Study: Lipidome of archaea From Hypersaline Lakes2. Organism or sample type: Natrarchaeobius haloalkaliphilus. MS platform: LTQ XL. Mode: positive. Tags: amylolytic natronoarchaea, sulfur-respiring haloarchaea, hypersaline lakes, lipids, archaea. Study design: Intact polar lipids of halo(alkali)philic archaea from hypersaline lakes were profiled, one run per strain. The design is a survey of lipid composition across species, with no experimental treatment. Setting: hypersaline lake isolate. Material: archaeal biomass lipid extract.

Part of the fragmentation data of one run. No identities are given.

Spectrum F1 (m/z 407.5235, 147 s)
<productMz>360.414 361.501 362.508</productMz>
<y>999 256 34</y>

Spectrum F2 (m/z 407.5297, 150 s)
<productMz>360.409</productMz>
<y>999</y>

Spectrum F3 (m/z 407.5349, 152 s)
<productMz>360.423 362.437</productMz>
<y>999 33</y>

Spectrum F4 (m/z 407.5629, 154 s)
<productMz>360.357 361.389 362.489</productMz>
<y>999 266 46</y>

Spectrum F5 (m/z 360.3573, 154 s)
<productMz>206.094 306.267 314.311</productMz>
<y>302 999 650</y>

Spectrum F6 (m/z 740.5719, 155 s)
<productMz>338.416 356.232 357.380 373.343 384.275 385.423 467.546 720.949 721.629 723.550 724.651</productMz>
<y>71 110 18 47 167 38 25 15 59 999 59</y>

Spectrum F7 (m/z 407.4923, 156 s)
<productMz>360.378 361.414 362.333</productMz>
<y>999 247 33</y>

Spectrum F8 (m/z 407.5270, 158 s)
<productMz>360.432 361.528 362.528</productMz>
<y>999 254 36</y>

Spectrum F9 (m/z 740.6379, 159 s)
<productMz>336.118 338.406 356.302 357.387 373.301 374.270 384.327 385.323 467.564 495.514 523.590 721.495 723.566 724.795</productMz>
<y>11 78 110 34 72 10 233 30 18 13 17 101 999 103</y>

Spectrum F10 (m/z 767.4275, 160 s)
<productMz>321.396 382.309 383.723 384.379 385.382 523.613 551.565 751.415</productMz>
<y>17 16 136 999 19 18 10 41</y>

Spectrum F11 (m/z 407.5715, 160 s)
<productMz>360.441 361.461 362.513 405.863</productMz>
<y>999 252 36 24</y>

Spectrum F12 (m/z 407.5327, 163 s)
<productMz>360.416 361.410 362.370</productMz>
<y>999 232 34</y>

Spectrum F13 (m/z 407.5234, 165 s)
<productMz>360.403 361.409</productMz>
<y>999 254</y>

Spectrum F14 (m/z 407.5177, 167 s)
<productMz>360.348 362.430</productMz>
<y>999 32</y>

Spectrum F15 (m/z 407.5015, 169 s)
<productMz>360.346 361.387 362.521</productMz>
<y>999 222 37</y>

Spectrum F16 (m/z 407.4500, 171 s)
<productMz>360.398 361.384</productMz>
<y>999 259</y>

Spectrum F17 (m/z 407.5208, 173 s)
<productMz>360.402 361.459 362.509</productMz>
<y>999 268 36</y>

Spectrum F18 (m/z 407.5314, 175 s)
<productMz>360.367 361.350 362.436</productMz>
<y>999 220 38</y>

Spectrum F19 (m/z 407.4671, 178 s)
<productMz>360.416 361.388</productMz>
<y>999 245</y>

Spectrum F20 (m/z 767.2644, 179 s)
<productMz>338.396 382.268 383.796 384.423 493.739 495.602 523.415 749.384 751.550 764.652</productMz>
<y>655 14 146 999 12 30 23 16 54 12</y>

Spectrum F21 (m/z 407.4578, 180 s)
<productMz>360.339 361.389 362.394</productMz>
<y>999 245 32</y>

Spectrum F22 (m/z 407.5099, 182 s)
<productMz>360.398 361.431</productMz>
<y>999 256</y>

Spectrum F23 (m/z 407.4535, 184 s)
<productMz>360.367 361.372 362.436</productMz>
<y>999 228 39</y>

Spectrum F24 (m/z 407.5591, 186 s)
<productMz>239.258 361.441 362.438 405.664</productMz>
<y>12 999 153 51</y>

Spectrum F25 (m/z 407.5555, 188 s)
<productMz>281.188 305.006 349.284 363.307 388.440 389.401 390.339 391.323</productMz>
<y>999 243 456 639 239 635 470 274</y>

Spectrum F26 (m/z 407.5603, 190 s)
<productMz>360.396 361.449 362.446</productMz>
<y>999 237 38</y>

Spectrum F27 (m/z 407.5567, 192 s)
<productMz>360.397 362.391</productMz>
<y>999 36</y>

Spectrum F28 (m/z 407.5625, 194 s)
<productMz>226.751 291.238 347.253 363.333 366.204 388.348 389.288 390.355 391.297</productMz>
<y>323 196 397 999 171 268 236 303 894</y>

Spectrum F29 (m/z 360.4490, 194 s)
<productMz>249.230 317.430 343.649</productMz>
<y>999 357 608</y>

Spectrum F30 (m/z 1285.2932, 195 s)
<productMz>281.195 295.191 355.217 369.243 371.211 372.264 429.210 516.731 519.227 526.558 563.734 711.853 1264.967 1283.582</productMz>
<y>556 810 600 999 571 441 585 244 215 370 370 232 205 317</y>

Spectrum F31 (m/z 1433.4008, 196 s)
<productMz>281.201 295.271 325.107 341.114 355.247 359.148 369.205 371.196 429.198 445.247 563.560 601.470 637.390 1408.644</productMz>
<y>344 403 301 303 999 307 573 806 909 439 370 308 286 485</y>

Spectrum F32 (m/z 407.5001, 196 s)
<productMz>226.269 239.135 347.987 349.212 363.393 373.383 379.707 388.399 391.079 405.777</productMz>
<y>59 68 247 94 177 71 65 217 273 999</y>

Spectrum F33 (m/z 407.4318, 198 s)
<productMz>360.353 361.385</productMz>
<y>999 242</y>

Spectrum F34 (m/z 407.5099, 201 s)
<productMz>360.406 361.398 362.365</productMz>
<y>999 255 36</y>

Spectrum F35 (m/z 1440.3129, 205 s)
<productMz>281.227 283.157 295.232 296.199 297.167 369.107 370.167 371.219 443.108 445.103 590.558 1183.368 1406.744 1437.317</productMz>
<y>201 38 491 123 43 999 365 109 60 44 58 52 37 42</y>

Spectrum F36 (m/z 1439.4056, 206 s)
<productMz>281.053 282.036 295.161 296.086 355.233 369.105 370.141 371.211 1401.336 1419.369 1420.428 1421.506 1436.294 1437.386</productMz>
<y>211 38 513 103 45 999 276 119 29 47 59 32 82 43</y>

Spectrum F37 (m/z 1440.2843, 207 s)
<productMz>281.219 282.336 295.167 296.182 297.245 355.301 369.217 370.255 371.231 443.191 444.085 1128.259 1400.514 1437.473</productMz>
<y>201 46 466 87 35 35 999 283 75 33 32 33 37 37</y>

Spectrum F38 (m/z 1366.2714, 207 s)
<productMz>281.171 282.271 283.173 295.197 296.198 297.307 298.905 369.223 370.234 371.245 443.153 445.108 516.735 813.865</productMz>
<y>404 90 39 631 152 29 81 999 252 68 57 25 23 26</y>

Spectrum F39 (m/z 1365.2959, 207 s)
<productMz>281.129 282.197 295.129 296.157 298.809 355.267 369.118 370.166 371.287 443.086 444.280 887.032 1345.933 1346.615</productMz>
<y>331 88 637 98 76 25 999 233 58 68 36 28 25 29</y>

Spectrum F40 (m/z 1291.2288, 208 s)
<productMz>265.174 281.083 282.102 295.152 296.227 298.911 369.191 370.224 371.097 442.880 738.321 739.689 1272.034 1289.001</productMz>
<y>84 424 57 699 105 122 999 241 28 68 27 29 27 29</y>

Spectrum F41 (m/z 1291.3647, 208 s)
<productMz>265.080 281.135 282.157 283.052 295.188 296.105 297.170 298.960 369.130 370.169 371.192 442.920 516.872 665.208</productMz>
<y>56 446 85 40 710 119 33 89 999 216 45 77 26 27</y>

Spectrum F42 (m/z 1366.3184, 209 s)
<productMz>281.121 282.062 283.116 295.199 296.129 297.201 298.989 355.190 369.163 370.191 371.236 442.985 443.963 1364.323</productMz>
<y>457 74 27 579 105 37 91 35 999 282 84 39 34 25</y>

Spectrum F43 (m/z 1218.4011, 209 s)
<productMz>249.064 265.179 281.094 282.146 283.164 295.180 296.213 297.170 298.855 369.081 370.174 371.110 442.873 738.815</productMz>
<y>53 66 460 132 62 761 215 91 169 999 323 156 68 44</y>

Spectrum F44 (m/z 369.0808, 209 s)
<productMz>149.003 150.143 281.103 282.182 298.969 300.042</productMz>
<y>145 20 999 192 485 72</y>

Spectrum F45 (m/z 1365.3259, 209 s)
<productMz>281.169 282.163 295.213 296.183 297.293 298.917 355.131 369.192 370.148 371.000 443.193 517.077 1108.696 1362.550</productMz>
<y>400 74 655 147 24 33 57 999 244 32 78 26 26 27</y>

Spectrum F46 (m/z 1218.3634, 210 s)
<productMz>249.183 265.174 267.110 281.072 282.111 283.083 295.114 296.140 297.187 298.884 369.115 370.173 371.219 443.032</productMz>
<y>60 55 77 487 93 83 761 173 75 102 999 331 130 74</y>

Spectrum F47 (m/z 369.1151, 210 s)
<productMz>147.174 148.040 149.110 150.024 207.066 279.197 281.121 282.129 298.331 298.948 299.907</productMz>
<y>91 11 84 13 35 11 999 159 32 366 77</y>

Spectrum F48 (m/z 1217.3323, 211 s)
<productMz>249.181 265.123 267.100 281.142 282.107 283.076 295.181 296.175 297.227 298.926 369.129 370.120 371.216 442.996</productMz>
<y>47 74 53 430 91 47 736 146 56 153 999 228 95 92</y>

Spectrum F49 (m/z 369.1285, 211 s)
<productMz>147.164 148.041 149.138 150.115 281.111 282.133 283.277 298.877 299.964</productMz>
<y>107 15 121 14 999 174 25 460 95</y>

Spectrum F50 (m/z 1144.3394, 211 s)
<productMz>249.172 265.096 281.071 282.112 283.104 295.148 296.097 297.225 299.083 369.105 370.174 371.170 442.949 1124.483</productMz>
<y>57 67 431 106 54 855 185 76 112 999 303 113 90 47</y>

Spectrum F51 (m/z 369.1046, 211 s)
<productMz>147.170 149.007 207.046 281.105 282.056 282.955 298.905 300.018 300.941</productMz>
<y>112 163 12 999 196 17 536 77 11</y>

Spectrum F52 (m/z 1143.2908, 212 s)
<productMz>249.050 265.192 267.153 281.130 282.133 283.045 295.200 296.223 297.113 298.808 369.151 370.194 371.190 443.168</productMz>
<y>51 91 44 464 91 48 835 212 73 152 999 269 78 73</y>

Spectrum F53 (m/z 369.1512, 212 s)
<productMz>147.152 149.141 209.133 281.135 282.291 283.166 298.815 299.991 300.915</productMz>
<y>89 127 10 999 133 12 477 91 13</y>

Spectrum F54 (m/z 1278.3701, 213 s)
<productMz>281.126 282.167 298.914 325.147 341.174 355.169 356.177 357.211 358.750 429.206 430.180 431.147 503.160 504.118</productMz>
<y>375 77 89 122 212 966 260 108 113 999 309 145 535 233</y>

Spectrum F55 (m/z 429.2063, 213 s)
<productMz>341.139 342.146 343.114 345.183 358.770 359.813 360.815</productMz>
<y>999 190 75 12 450 147 45</y>

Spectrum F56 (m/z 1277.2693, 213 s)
<productMz>267.022 281.066 282.071 298.947 325.064 341.111 355.163 356.219 358.794 429.054 430.121 503.153 504.185 576.930</productMz>
<y>75 367 54 95 85 221 999 231 90 992 258 475 147 63</y>

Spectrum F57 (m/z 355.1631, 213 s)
<productMz>267.115 267.965 269.059 270.092 285.179 286.039 287.097 339.235</productMz>
<y>999 51 239 23 456 131 17 108</y>

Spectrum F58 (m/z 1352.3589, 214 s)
<productMz>281.097 282.096 325.058 341.162 342.156 355.144 356.266 357.168 358.782 429.143 430.207 431.276 503.147 504.178</productMz>
<y>256 72 105 252 69 880 247 86 82 999 297 144 383 157</y>

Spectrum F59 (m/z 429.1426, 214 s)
<productMz>341.108 342.131 343.241 356.928 358.794 359.863 360.965</productMz>
<y>999 275 68 12 542 141 29</y>

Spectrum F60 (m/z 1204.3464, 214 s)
<productMz>267.127 281.109 282.127 298.914 341.095 355.168 356.218 357.160 429.178 430.252 431.232 503.121 504.137 505.117</productMz>
<y>89 385 92 128 220 811 255 111 999 365 175 432 160 92</y>

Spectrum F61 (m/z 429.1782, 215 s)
<productMz>341.173 342.247 343.274 358.767 359.872 360.940</productMz>
<y>999 267 92 447 161 43</y>

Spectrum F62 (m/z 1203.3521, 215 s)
<productMz>281.135 282.105 298.942 325.066 341.105 355.159 356.160 358.851 429.135 430.046 431.178 503.113 504.125 505.174</productMz>
<y>401 81 118 110 249 821 219 77 999 297 140 493 172 90</y>

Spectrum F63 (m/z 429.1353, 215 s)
<productMz>341.038 341.993 343.161 358.762 359.892 360.888</productMz>
<y>999 189 60 435 94 11</y>

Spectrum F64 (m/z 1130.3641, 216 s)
<productMz>267.186 281.154 298.857 325.201 341.177 355.211 356.193 357.213 429.201 430.174 431.119 503.196 504.312 1111.028</productMz>
<y>88 271 78 66 196 999 271 137 980 313 171 292 96 79</y>

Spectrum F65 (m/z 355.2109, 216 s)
<productMz>267.050 268.099 269.085 270.039 270.943 285.100 286.097 287.240 339.225 340.135</productMz>
<y>999 111 150 17 31 333 253 57 126 35</y>

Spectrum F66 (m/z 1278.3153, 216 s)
<productMz>281.107 282.122 298.819 325.058 341.173 355.152 356.263 357.241 429.117 430.169 431.267 503.140 504.208 505.249</productMz>
<y>410 87 94 113 229 947 256 118 999 332 155 492 216 78</y>

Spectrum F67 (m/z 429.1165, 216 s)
<productMz>341.229 342.216 343.239 358.052 358.850 359.949 361.102</productMz>
<y>999 244 54 63 459 85 20</y>

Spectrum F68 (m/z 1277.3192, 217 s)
<productMz>267.059 281.068 282.146 298.968 325.040 341.079 355.084 356.173 358.863 429.123 430.253 431.240 503.195 504.239</productMz>
<y>61 344 64 81 116 184 999 191 63 837 235 66 456 126</y>

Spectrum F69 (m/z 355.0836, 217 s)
<productMz>267.155 267.993 269.064 285.045 286.200 287.105 339.192</productMz>
<y>856 104 218 999 54 86 138</y>

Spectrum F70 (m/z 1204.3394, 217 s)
<productMz>281.088 282.151 298.931 341.066 355.082 356.151 357.240 358.849 429.161 430.167 431.197 503.081 504.130 505.178</productMz>
<y>390 97 126 228 738 225 89 85 999 360 166 448 185 97</y>

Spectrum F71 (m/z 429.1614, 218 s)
<productMz>341.108 342.206 343.116 356.927 358.269 358.898 359.871 360.788</productMz>
<y>999 274 100 21 76 505 99 33</y>

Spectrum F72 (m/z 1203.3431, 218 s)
<productMz>267.194 281.226 282.179 298.855 325.058 341.085 355.211 356.211 358.846 429.217 430.262 431.163 503.203 504.150</productMz>
<y>86 375 78 111 96 231 740 171 102 999 297 95 465 151</y>

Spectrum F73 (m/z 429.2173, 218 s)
<productMz>341.067 342.172 343.173 358.830 359.853 361.072</productMz>
<y>999 168 54 555 77 23</y>

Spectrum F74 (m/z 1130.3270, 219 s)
<productMz>267.127 281.167 298.933 325.075 341.122 355.158 356.216 357.238 429.126 430.212 431.154 503.198 504.259 1111.149</productMz>
<y>88 250 83 75 210 896 286 120 999 405 144 295 121 78</y>

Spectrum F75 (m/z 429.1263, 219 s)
<productMz>341.075 342.162 343.146 358.813 359.896 360.830</productMz>
<y>999 284 85 538 123 28</y>

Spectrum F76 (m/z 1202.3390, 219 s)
<productMz>267.165 281.159 282.159 298.872 325.073 341.109 342.166 355.180 356.187 358.856 429.146 430.264 503.079 504.170</productMz>
<y>74 347 61 88 89 226 47 754 145 70 999 206 399 124</y>

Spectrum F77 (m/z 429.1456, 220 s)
<productMz>341.129 342.193 358.856 359.958</productMz>
<y>999 166 445 67</y>

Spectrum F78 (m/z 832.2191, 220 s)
<productMz>221.169 267.101 281.112 282.140 285.163 298.961 341.059 355.115 356.130 429.075 430.216 503.187 504.285 814.999</productMz>
<y>32 71 203 40 44 76 46 999 244 110 33 99 42 27</y>

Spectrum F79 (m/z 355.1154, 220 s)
<productMz>267.155 268.119 269.133 270.314 285.039 286.131 287.159 339.156</productMz>
<y>999 181 134 18 976 121 14 72</y>

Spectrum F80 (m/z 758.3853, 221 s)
<productMz>281.133 282.102 283.119 298.887 299.929 341.102 355.140 359.028 415.118 429.066 430.214 503.143 504.142 505.149</productMz>
<y>999 204 71 405 80 157 178 62 73 524 169 653 258 71</y>

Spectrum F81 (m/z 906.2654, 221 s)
<productMz>267.114 281.163 341.160 355.157 356.269 358.881 429.208 430.195 503.199 603.605 604.630 605.635 887.781 888.873</productMz>
<y>57 100 177 530 133 55 999 257 52 49 101 80 56 57</y>

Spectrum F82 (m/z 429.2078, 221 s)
<productMz>341.116 342.211 343.163 358.137 358.851 359.841</productMz>
<y>999 188 12 46 367 75</y>

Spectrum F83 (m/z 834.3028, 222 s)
<productMz>267.089 281.117 282.139 285.073 298.896 341.229 355.115 356.174 357.228 429.213 430.228 503.193 504.196 577.209</productMz>
<y>72 200 55 44 70 34 999 314 150 104 41 102 46 31</y>

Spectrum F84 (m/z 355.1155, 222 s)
<productMz>73.084 267.115 268.177 269.155 270.065 285.164 286.106 287.018 339.092 340.134 341.211</productMz>
<y>51 999 166 175 37 849 231 68 90 26 41</y>

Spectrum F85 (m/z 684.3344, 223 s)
<productMz>341.119 342.196 355.102 356.252 358.803 383.444 411.432 429.142 430.163 439.498 467.439 495.492 523.552 551.761</productMz>
<y>166 38 197 50 65 96 116 999 358 130 164 46 48 42</y>

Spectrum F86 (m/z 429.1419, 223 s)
<productMz>341.050 342.108 358.324 358.935 359.980</productMz>
<y>999 248 64 385 91</y>

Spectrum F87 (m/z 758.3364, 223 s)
<productMz>281.077 282.081 283.069 298.921 299.946 341.073 355.216 358.938 415.224 429.104 430.141 503.102 504.170 505.120</productMz>
<y>999 201 53 392 83 168 154 72 62 511 182 611 255 59</y>

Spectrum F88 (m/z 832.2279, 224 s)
<productMz>221.248 267.109 281.145 282.144 285.093 298.908 341.090 355.161 356.094 429.084 430.118 503.132 504.179 814.768</productMz>
<y>33 67 198 33 41 69 37 999 236 104 33 106 40 35</y>

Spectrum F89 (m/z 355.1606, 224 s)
<productMz>73.038 74.079 267.070 268.019 269.035 270.060 285.024 286.034 339.225 340.020</productMz>
<y>33 11 999 115 123 20 850 213 109 11</y>

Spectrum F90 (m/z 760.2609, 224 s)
<productMz>281.143 282.183 283.182 298.974 299.942 341.105 355.197 415.080 429.152 430.146 431.150 503.201 504.219 505.147</productMz>
<y>999 262 146 308 70 143 132 67 448 189 104 557 296 147</y>

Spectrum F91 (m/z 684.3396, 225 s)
<productMz>341.114 342.261 355.162 356.246 358.814 383.400 429.147 430.227 467.441 495.591 523.559 665.644 666.911 667.672</productMz>
<y>144 37 191 46 56 98 999 359 117 37 32 32 38 79</y>
